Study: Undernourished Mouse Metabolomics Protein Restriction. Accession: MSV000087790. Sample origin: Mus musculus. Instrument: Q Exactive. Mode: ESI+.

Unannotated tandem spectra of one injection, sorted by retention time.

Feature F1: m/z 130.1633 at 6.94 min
130.1631 <100>; 88.1148 <45>; 87.0067 <39>; 78.0011 <11>; 74.0986 <10>; 57.0718 <10>; 74.0259 <8>; 113.9670 <6>; 86.0090 <3>; 84.0835 <2>; 96.0122 <2>; 112.8563 <1>; 75.9693 <1>

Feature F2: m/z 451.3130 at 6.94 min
179.0539 <100>; 76.0239 <98>; 81.0724 <98>; 162.0269 <71>; 95.0885 <45>; 116.0201 <31>; 109.1046 <29>; 107.0888 <27>; 121.1050 <26>; 93.0728 <26>; 69.0720 <24>; 58.9970 <18>; 144.0158 <17>; 149.1369 <16>; 67.0564 <15>; 79.0566 <14>; 123.1205 <13>; 137.1369 <11>; 135.1212 <9>; 86.9925 <8>; 55.0562 <7>; 105.0731 <7>; 163.1532 <6>; 97.1040 <5>; 91.0569 <5>; 119.0892 <5>; 57.0720 <4>; 133.1054 <4>

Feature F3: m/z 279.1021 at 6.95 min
279.1016 <100>; 219.0635 <38>; 149.0279 <37>; 201.0526 <28>; 173.0566 <6>; 81.0724 <3>; 121.0319 <3>; 124.0906 <3>; 154.0824 <2>; 206.0211 <2>; 67.0559 <2>; 171.0405 <2>; 142.8792 <2>; 75.9861 <2>

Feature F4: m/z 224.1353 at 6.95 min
224.1348 <100>; 93.0727 <63>; 165.0596 <41>; 113.9672 <34>; 121.0685 <26>; 79.0566 <22>; 159.9740 <22>; 141.9629 <17>; 91.0570 <16>; 58.0671 <15>; 119.0527 <10>; 60.0827 <9>; 97.9718 <9>; 200.9782 <7>; 155.9795 <7>; 56.9442 <6>; 131.9784 <6>; 72.9393 <6>; 95.0518 <4>; 105.0479 <4>; 103.0574 <4>; 53.0404 <3>; 177.9617 <3>; 159.9522 <2>; 73.0670 <2>; 118.9467 <2>; 137.9680 <2>; 96.9405 <2>

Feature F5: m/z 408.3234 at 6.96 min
355.2731 <100>; 373.2849 <65>; 337.2626 <34>; 408.3214 <18>; 81.0723 <13>; 159.1216 <12>; 213.1705 <11>; 133.1052 <10>; 95.0881 <9>; 147.1213 <9>; 319.2506 <9>; 145.1052 <8>; 107.0887 <8>; 105.0731 <8>; 121.1051 <8>; 119.0891 <8>; 67.0564 <7>; 135.1210 <7>; 157.1063 <7>; 211.1549 <7>; 223.1561 <6>; 173.1379 <6>; 131.0889 <5>; 139.9393 <5>; 121.1188 <5>; 313.2272 <5>; 93.0729 <5>; 91.0569 <5>

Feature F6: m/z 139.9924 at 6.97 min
116.9755 <100>; 58.0671 <28>; 57.9368 <24>; 83.0627 <9>; 69.0719 <9>; 70.0674 <8>; 98.9640 <6>

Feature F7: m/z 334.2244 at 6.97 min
151.0799 <100>; 334.2236 <83>; 150.0721 <16>; 189.0965 <12>; 123.0842 <12>; 191.1123 <11>; 298.2006 <10>; 95.0884 <9>; 242.0674 <8>; 237.8567 <8>; 290.2079 <7>; 314.7697 <7>; 119.0891 <7>; 81.0725 <6>; 70.8802 <6>

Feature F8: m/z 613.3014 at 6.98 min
462.2807 <100>; 126.0257 <74>; 480.2914 <65>; 498.3027 <46>; 337.2633 <33>; 209.1386 <21>; 319.2507 <20>; 227.1494 <18>; 516.3135 <18>; 159.1218 <13>; 185.1377 <13>; 199.1550 <13>; 208.0700 <12>; 157.1057 <12>; 107.0888 <11>; 119.0892 <10>; 213.1700 <10>; 81.0724 <9>; 133.1052 <9>; 147.1214 <9>; 171.1216 <9>; 211.1536 <9>; 105.0729 <8>; 227.1858 <8>; 145.1053 <8>; 93.0727 <8>; 183.1222 <7>; 95.0884 <7>

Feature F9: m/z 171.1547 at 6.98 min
171.1543 <100>; 72.0466 <97>; 89.0736 <90>; 55.0562 <25>; 83.0879 <22>

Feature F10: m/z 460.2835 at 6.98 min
119.0892 <100>; 135.0847 <25>; 107.0887 <16>; 69.0356 <8>; 415.2245 <6>; 91.0569 <5>; 147.0699 <5>; 281.1476 <4>; 149.1001 <4>; 133.0691 <3>; 319.8528 <3>; 204.0658 <3>; 81.0726 <3>; 67.0563 <3>; 55.0561 <2>

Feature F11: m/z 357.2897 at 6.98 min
357.2886 <100>; 95.0883 <28>; 81.0723 <23>; 107.0887 <21>; 135.1209 <20>; 93.0728 <18>; 121.1050 <18>; 109.1046 <17>; 119.0890 <17>; 105.0730 <17>; 133.1050 <15>; 215.1852 <15>; 161.1371 <14>; 147.1212 <14>; 67.0563 <13>; 247.1770 <11>; 149.1369 <11>; 221.1600 <10>; 163.1529 <8>; 175.1539 <7>; 145.1054 <6>; 79.0565 <6>; 91.0569 <6>; 83.0880 <6>; 55.0561 <6>; 261.1920 <6>; 187.1537 <5>; 159.1210 <5>

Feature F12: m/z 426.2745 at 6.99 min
285.2509 <100>; 62.0621 <23>; 57.0718 <19>; 71.0878 <13>; 95.0884 <10>; 254.2558 <9>; 81.0723 <7>; 408.2616 <7>; 365.2194 <7>; 69.0721 <6>; 85.1037 <5>; 109.1046 <5>; 123.1205 <4>; 149.1012 <4>; 98.9870 <3>; 67.0563 <3>; 57.0355 <3>; 55.0562 <3>; 189.1317 <3>; 426.2727 <3>; 155.0144 <2>; 165.1150 <2>
